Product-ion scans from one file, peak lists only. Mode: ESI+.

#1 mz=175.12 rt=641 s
157.99 (999), 157.02 (791), 115.94 (440), 130.05 (334), 59.84 (180), 111.96 (53), 140.02 (52), 114.02 (33)

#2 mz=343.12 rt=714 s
324.95 (999), 326.05 (429), 289.94 (222), 288.86 (72), 128.19 (64), 272.27 (63), 144.95 (39), 202.36 (31)

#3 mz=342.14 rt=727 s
324.99 (999), 288.99 (389), 288.25 (90), 271.11 (88), 180.04 (77), 162.91 (55), 259.07 (45)

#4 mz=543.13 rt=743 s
381.10 (999), 363.19 (216)

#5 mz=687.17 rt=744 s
525.20 (999), 363.08 (84), 526.30 (30)

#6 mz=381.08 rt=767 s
200.98 (999), 218.95 (806), 364.19 (34)

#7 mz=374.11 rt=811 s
181.95 (999), 165.02 (97), 356.21 (44), 136.01 (39)

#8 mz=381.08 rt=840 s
251.10 (999), 218.96 (496), 201.03 (436), 252.27 (247), 234.04 (179), 176.87 (91), 249.08 (89), 174.03 (48), 275.02 (40), 132.22 (39), 116.32 (37)

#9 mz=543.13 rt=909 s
381.10 (999), 363.10 (80), 371.29 (42)

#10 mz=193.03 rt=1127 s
174.82 (999), 146.87 (49)

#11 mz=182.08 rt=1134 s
165.00 (999), 135.99 (186)

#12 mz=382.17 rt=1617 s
220.12 (999), 364.09 (99), 373.71 (42), 306.75 (32)

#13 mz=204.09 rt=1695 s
133.96 (999), 186.07 (682), 167.97 (63)

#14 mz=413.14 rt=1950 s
281.09 (999), 268.24 (46)

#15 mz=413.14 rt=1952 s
281.09 (999)

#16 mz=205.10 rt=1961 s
187.99 (999)

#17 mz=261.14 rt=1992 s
131.97 (999), 244.16 (458), 86.00 (145), 243.07 (103), 198.20 (66)

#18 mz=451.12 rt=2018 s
289.07 (999), 270.97 (375), 432.61 (144), 330.91 (140), 433.22 (121), 415.06 (106), 369.66 (64), 313.17 (37), 370.27 (37), 205.13 (34), 441.72 (31)

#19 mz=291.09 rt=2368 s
138.91 (999), 123.01 (932), 165.04 (804), 273.00 (588), 151.05 (272), 147.00 (70), 244.91 (53)

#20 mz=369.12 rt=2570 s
215.01 (999), 193.00 (126), 155.06 (104), 196.90 (80), 351.19 (74), 152.97 (47), 327.14 (35)

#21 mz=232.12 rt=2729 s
133.91 (999), 214.05 (441), 148.00 (99), 200.06 (37)

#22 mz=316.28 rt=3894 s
298.28 (999), 280.26 (674), 299.09 (97), 263.25 (45), 267.01 (31), 242.30 (30)

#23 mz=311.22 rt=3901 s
293.21 (999), 232.98 (116), 169.06 (79), 140.91 (78), 275.09 (59), 264.99 (59), 283.11 (51), 288.58 (48), 229.18 (40), 269.35 (36), 128.95 (35), 239.32 (35), 166.93 (34), 257.26 (32), 181.15 (31), 203.98 (31), 286.81 (31)

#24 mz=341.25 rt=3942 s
323.24 (999), 247.21 (65), 283.22 (57), 332.23 (44), 305.15 (40), 235.24 (33), 202.92 (32), 147.10 (32)

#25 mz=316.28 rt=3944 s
298.28 (999), 280.30 (504), 299.11 (130), 239.21 (66), 262.24 (45), 162.98 (30)

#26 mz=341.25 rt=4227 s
323.24 (999), 305.34 (66), 247.35 (48)

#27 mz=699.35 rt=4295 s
537.40 (999), 538.55 (198), 365.06 (32)

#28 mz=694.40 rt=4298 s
615.50 (999), 358.31 (723), 534.53 (163), 277.24 (50), 520.36 (44), 553.36 (40)

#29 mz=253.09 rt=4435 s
253.08 (999), 236.00 (120), 150.89 (112), 205.97 (46), 151.89 (43), 218.15 (22), 238.13 (20), 197.12 (19), 185.19 (16), 225.24 (14), 179.07 (10), 167.06 (10), 239.07 (10), 146.00 (8), 245.20 (8), 128.93 (7), 155.16 (6), 169.00 (6), 226.10 (6), 161.89 (5)

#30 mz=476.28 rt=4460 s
335.31 (999), 458.31 (53)

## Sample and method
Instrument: LTQ-FT
